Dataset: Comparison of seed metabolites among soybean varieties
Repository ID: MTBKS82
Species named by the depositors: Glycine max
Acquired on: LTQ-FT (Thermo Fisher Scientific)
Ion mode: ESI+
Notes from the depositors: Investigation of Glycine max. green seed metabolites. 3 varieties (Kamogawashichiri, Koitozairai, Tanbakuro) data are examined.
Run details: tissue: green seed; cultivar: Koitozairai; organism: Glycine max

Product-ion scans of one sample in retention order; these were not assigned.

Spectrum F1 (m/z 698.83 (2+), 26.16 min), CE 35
strong (>30%): 975.14
medium (5-30%): 975.93 1107.09 439.69 632.44 1071.15 805.47 574.43 633.37 812.83 575.53 420.85 573.45 681.46 399.55 813.49 829.05 976.71 479.31
weak (<5%): 945.70 820.00 530.58 1108.25 527.09 255.17 956.97 958.20 584.62 321.34 585.60 343.13 403.18 458.31

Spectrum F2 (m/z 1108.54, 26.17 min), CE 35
strong (>30%): 958.32 959.31 976.20
medium (5-30%): 1089.37 977.34 932.32 1090.49 605.17 736.12 930.29 587.20 701.18 719.17 588.33
weak (<5%): 933.42 718.21 570.36 960.29 931.21

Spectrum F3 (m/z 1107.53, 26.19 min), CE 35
strong (>30%): 958.29 976.25
medium (5-30%): 1089.47 959.30 932.26 587.18 605.20 930.29 588.15 736.24 719.34 977.25
weak (<5%): 701.20 718.46 570.32 1090.59 818.21

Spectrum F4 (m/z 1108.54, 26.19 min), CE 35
strong (>30%): 958.27 976.23 959.32 1089.44
medium (5-30%): 977.22 1090.45 932.37 588.18 587.14 736.10 930.37 719.26 605.20 570.17
weak (<5%): 933.28 1072.34 718.34 931.42 960.30 948.37 1071.33 949.45

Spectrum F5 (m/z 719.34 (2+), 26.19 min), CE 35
strong (>30%): 975.02 1107.03
medium (5-30%): 829.07 330.86 961.14 923.15 649.20
weak (<5%): 637.20 270.65 700.48 630.95 1106.22 1107.95 211.04 975.89 555.96 1013.62 480.08

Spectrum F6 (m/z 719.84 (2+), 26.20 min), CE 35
strong (>30%): 975.14 1107.13 829.14
medium (5-30%): 330.82 976.29 974.50 1106.50 1108.24 830.23 701.26 271.24 270.53 961.24 702.35
weak (<5%): 813.60 648.64 211.16 459.03 588.41 945.32 667.12 559.28 437.54

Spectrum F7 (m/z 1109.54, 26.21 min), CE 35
strong (>30%): 958.30 959.28 976.22 1089.40
medium (5-30%): 977.28 1090.46 960.32 736.09 932.36 588.18 587.09 719.25 605.07 930.29 933.34 1091.44 737.11
weak (<5%): 570.29 1071.46 701.20 978.35 606.19 718.39

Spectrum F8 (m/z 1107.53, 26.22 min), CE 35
strong (>30%): 958.28 976.25
medium (5-30%): 1089.43 959.38 932.30 587.17 605.08 930.35 977.35 701.15 719.26 736.30 1090.55 588.12
weak (<5%): 570.27 718.20 1071.27 560.03

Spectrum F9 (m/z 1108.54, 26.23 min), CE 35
strong (>30%): 958.28 976.26 959.32 1089.36
medium (5-30%): 977.26 1090.40 587.17 932.29 605.03 736.18 930.33 719.23 588.13 933.24 701.28 570.44 957.65
weak (<5%): 960.27 1071.48 931.51 718.31 542.13

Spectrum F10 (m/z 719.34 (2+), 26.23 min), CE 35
strong (>30%): 975.03 1107.03
medium (5-30%): 829.17 330.90 975.94 701.32 576.60 648.94 574.36 1108.29 961.40 575.86 618.29 646.33
weak (<5%): 460.07 627.60 538.49 1013.41 662.34 570.21 657.60 613.22 392.25 588.23 504.45 678.86 700.27 934.94

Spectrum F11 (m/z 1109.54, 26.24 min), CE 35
strong (>30%): 958.32 959.31 976.28 1089.37
medium (5-30%): 977.25 1090.41 960.30 932.32 736.20 605.12 587.16 588.19 978.22 933.32 930.31 719.27 570.30 1091.43
weak (<5%): 931.33 737.23 701.19 1071.43 542.16 1072.35 720.35

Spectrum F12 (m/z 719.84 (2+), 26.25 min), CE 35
strong (>30%): 975.05 1107.04 829.14
medium (5-30%): 976.04 1108.15 330.69 588.12 701.44 270.96 700.83 830.29 650.28 637.27 646.03
weak (<5%): 211.10 331.64 957.07 437.47 962.27 691.17 541.44

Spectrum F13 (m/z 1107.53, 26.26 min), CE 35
strong (>30%): 958.24 976.18 1089.46
medium (5-30%): 959.40 932.33 587.19 1090.44 736.07 605.01 930.30 719.30 588.24 977.33
weak (<5%): 718.25 948.27 1071.30 570.40 701.03 931.60 401.24

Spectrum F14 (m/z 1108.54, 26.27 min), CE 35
strong (>30%): 958.33 976.21 959.28 1089.40
medium (5-30%): 977.24 1090.45 719.24 930.25 605.07 932.27 736.33 587.17 588.17 933.39 960.34 570.21
weak (<5%): 818.27 931.31 718.32 1071.36

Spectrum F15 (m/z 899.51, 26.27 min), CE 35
strong (>30%): 423.41 581.45 599.34 573.21 731.34 441.30 749.03
medium (5-30%): 555.35 405.55 713.34 537.38
weak (<5%): 767.09 363.37

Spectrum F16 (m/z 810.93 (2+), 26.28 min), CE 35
strong (>30%): 736.64 680.11
medium (5-30%): 737.61 1164.54 666.14 788.59 722.37 1165.65 1221.56 1222.62 723.14 680.95 1065.50 793.33 787.87 794.11 1166.72
weak (<5%): 1066.50 727.75 681.61 666.99 308.29 994.65 728.53

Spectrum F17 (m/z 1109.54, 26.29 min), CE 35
strong (>30%): 958.29 959.33 976.34 1089.48
medium (5-30%): 977.29 1090.40 960.27 719.20 932.36 978.29 588.19 736.20 605.13 587.16 1091.41 931.37
weak (<5%): 701.18 975.72 570.33 720.26 1071.37 933.46 930.16 542.28 948.36 913.56 718.28

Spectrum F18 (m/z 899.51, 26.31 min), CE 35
strong (>30%): 423.38 581.38 573.18 599.33 731.10 441.27 749.10
medium (5-30%): 555.37 405.45 731.75 766.76 748.32 713.11 365.40 677.49 849.73
weak (<5%): 695.33 543.04 590.00 826.80 421.25 767.69

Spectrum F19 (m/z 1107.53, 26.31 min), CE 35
strong (>30%): 958.25 976.24
medium (5-30%): 1089.43 959.37 587.20 1090.29 719.16 588.14 932.31 570.17 930.27 977.27
weak (<5%): 736.18 701.17 818.16 933.39 948.27 718.28 975.55

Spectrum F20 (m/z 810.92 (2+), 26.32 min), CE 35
strong (>30%): 736.39 680.07 737.08 666.16
medium (5-30%): 1164.55 722.70 681.09 1165.58 787.95 1065.56 793.30 1221.61 788.60 738.06 1222.66 727.77 994.51 667.16 1066.49 1166.67 723.54 794.16
weak (<5%): 308.20 728.64 995.54 1067.65 1223.74 538.39 780.32 671.18

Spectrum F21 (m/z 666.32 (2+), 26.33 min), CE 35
strong (>30%): 593.21 847.19 939.34 503.05
medium (5-30%): 1085.41 1023.00 415.49 1084.77 512.22 470.24 584.89 829.31 583.10 812.89 647.61 246.88 940.31 503.80 941.66 565.30 938.71 521.49 1086.29 414.85 1004.37 439.22 633.16 923.28 1005.39 338.30 648.45 607.48 1024.41 363.60 389.39 848.36

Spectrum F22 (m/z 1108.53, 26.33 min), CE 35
strong (>30%): 958.34 959.39 976.16
medium (5-30%): 1089.52 977.19 1090.61 588.39 605.20 930.28 718.20 933.25
weak (<5%): 701.27 570.29 932.24 1071.51 960.36 720.30 948.33 735.98 978.04 587.33 562.44 913.21

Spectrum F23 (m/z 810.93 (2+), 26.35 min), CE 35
strong (>30%): 680.08 736.42 737.12
medium (5-30%): 1164.57 788.16 722.69 1165.56 681.09 665.80 666.52 793.32 1065.59 1221.65 789.11 1222.64 727.84 1166.71 994.48 1066.57 308.24 794.14
weak (<5%): 456.25 738.02 723.86 1067.68 735.82 728.73

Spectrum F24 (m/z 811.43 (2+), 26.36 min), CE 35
strong (>30%): 736.65 680.09
medium (5-30%): 666.11 1164.65 788.23 737.69 681.03 1165.67 1065.60 723.18 722.41 1221.60 793.13 1222.62
weak (<5%): 794.00 1066.65 994.52 789.26 667.03

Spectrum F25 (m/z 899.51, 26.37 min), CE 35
strong (>30%): 423.51 599.44 581.34 573.07 731.32 749.05
medium (5-30%): 441.48 405.29 555.42 665.32 713.80 766.68 732.18 365.23 363.83 537.41 459.36 381.40 862.22 261.09 465.72 583.64 527.63 289.19 515.15 590.83 333.44 709.34 625.25 257.18
weak (<5%): 439.08 623.28 751.85 589.98 574.76 440.74

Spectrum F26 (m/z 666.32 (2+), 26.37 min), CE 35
strong (>30%): 593.06 939.36 1023.09 246.96
medium (5-30%): 847.18 940.44 503.20 535.50 415.31 512.35 424.17 594.17 582.22 460.21 631.16 959.24 573.57 272.89 440.43 895.38 649.02 615.33 848.20 923.61 813.03 309.02 941.70 848.84 937.28 406.16 1083.05 620.30 514.27 583.06 577.07 502.34

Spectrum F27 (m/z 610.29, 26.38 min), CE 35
strong (>30%): 397.23 448.30
medium (5-30%): 398.35 577.28 449.34 436.26 195.16 368.31 365.33 578.44 236.24 366.34
weak (<5%): 450.40 395.33 434.29 399.42 192.18 336.31 174.21

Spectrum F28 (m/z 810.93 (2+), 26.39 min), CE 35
strong (>30%): 736.44 737.12 680.18
medium (5-30%): 1164.57 666.13 788.19 722.70 1165.57 1221.59 681.05 679.58 727.64 1065.51 793.26 738.18 789.24 994.45 1222.64 794.12 1066.56 667.03 723.47 308.31
weak (<5%): 995.42 1166.72 671.48 1223.72 456.30 728.57

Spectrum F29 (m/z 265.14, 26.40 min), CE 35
strong (>30%): 247.07

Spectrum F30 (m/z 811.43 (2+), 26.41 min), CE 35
strong (>30%): 736.63 680.55 679.88
medium (5-30%): 737.58 1164.65 788.19 666.14 1165.64 722.64 1065.60 727.95 1221.65 793.15 794.09
weak (<5%): 1222.69 681.42 789.09 994.49 1066.54 723.62 1166.64 667.00 308.29

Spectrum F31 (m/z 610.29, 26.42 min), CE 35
strong (>30%): 448.27 397.33
medium (5-30%): 577.33 398.28 449.38 436.21 195.17 365.27 368.22 396.50 578.42 236.09 366.37
weak (<5%): 450.39 395.28

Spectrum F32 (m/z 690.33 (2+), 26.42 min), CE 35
strong (>30%): 958.90
medium (5-30%): 407.20 337.33 590.38 671.00 577.28 529.30 443.35 634.10 561.67 1091.33 545.41 560.63 960.16 617.23 645.07 586.58 365.77 1069.83 629.51 813.16 292.23 290.98 653.41 439.50 671.96 894.88 582.67 543.62 526.46 981.53 672.57 350.08 662.98 1090.63 420.96

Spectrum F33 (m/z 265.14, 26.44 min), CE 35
strong (>30%): 247.11

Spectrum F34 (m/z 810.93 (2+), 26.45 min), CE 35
strong (>30%): 737.12 736.37 680.15 666.18
medium (5-30%): 1164.61 722.72 1165.60 681.12 788.62 1221.62 787.84 1065.58 1222.62 793.45 1066.70 667.13 727.76 738.12 994.56 794.45 723.75
weak (<5%): 1166.76 671.50 456.39 308.30 1223.53 728.51 538.54 439.46 1067.69

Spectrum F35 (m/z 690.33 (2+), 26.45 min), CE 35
strong (>30%): 959.12 960.09
medium (5-30%): 1071.03 519.23 560.00 288.89 439.28 207.19 867.33 663.37 954.00 582.11 671.50 633.45 479.64 814.27 427.06 813.28 523.36 1020.12 999.44 543.66 323.01 654.36 655.18 745.40 279.18 646.22 1090.87 674.02 511.42 577.64 673.33 494.30 403.20 629.59

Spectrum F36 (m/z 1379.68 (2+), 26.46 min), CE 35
strong (>30%): 597.30 1298.06 1198.84 1232.90 876.76 1944.04 615.32 1305.95 457.10 633.12 612.91 441.62 858.93 567.09 403.57 1297.44
medium (5-30%): 561.56 613.55 959.08 1231.97 439.32 1103.64 1783.03 549.55 1938.62 501.65 1524.96 620.96 589.33 841.63 1779.92 1654.85 693.33 599.21 710.78 1310.94

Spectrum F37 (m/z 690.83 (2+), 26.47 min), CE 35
strong (>30%): 959.00 813.15 814.18 960.02
medium (5-30%): 1070.86 632.76 615.30 1091.50 548.77 420.98 617.36 651.31 223.18 288.69 646.39 305.08 897.39 308.22 941.18 1090.71 895.20 604.46 895.93 456.67 229.09 876.59 403.39 549.94 361.25 1071.61 293.38 458.74 467.19 635.46 633.44 597.12

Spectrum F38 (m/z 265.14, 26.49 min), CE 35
strong (>30%): 247.13

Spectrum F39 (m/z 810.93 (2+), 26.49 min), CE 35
strong (>30%): 736.66 680.15
medium (5-30%): 737.59 1164.56 722.36 681.12 665.99 1221.73 788.62 1165.54 787.88 666.60 723.21 1065.56 1222.68 727.77
weak (<5%): 793.78 792.94 1166.60 994.44

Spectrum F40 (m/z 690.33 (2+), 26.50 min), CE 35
strong (>30%): 813.29 959.06
medium (5-30%): 959.95 1071.28 894.99 673.63 617.26 1090.93 608.91 526.97 633.46 896.00 671.07 288.70 531.77 389.26 562.76 654.27 945.17 439.75 615.27 420.98 439.03 783.31 753.91 952.55 408.90 814.15 671.93 507.23 277.36 797.05 476.32 434.74 457.08 631.08
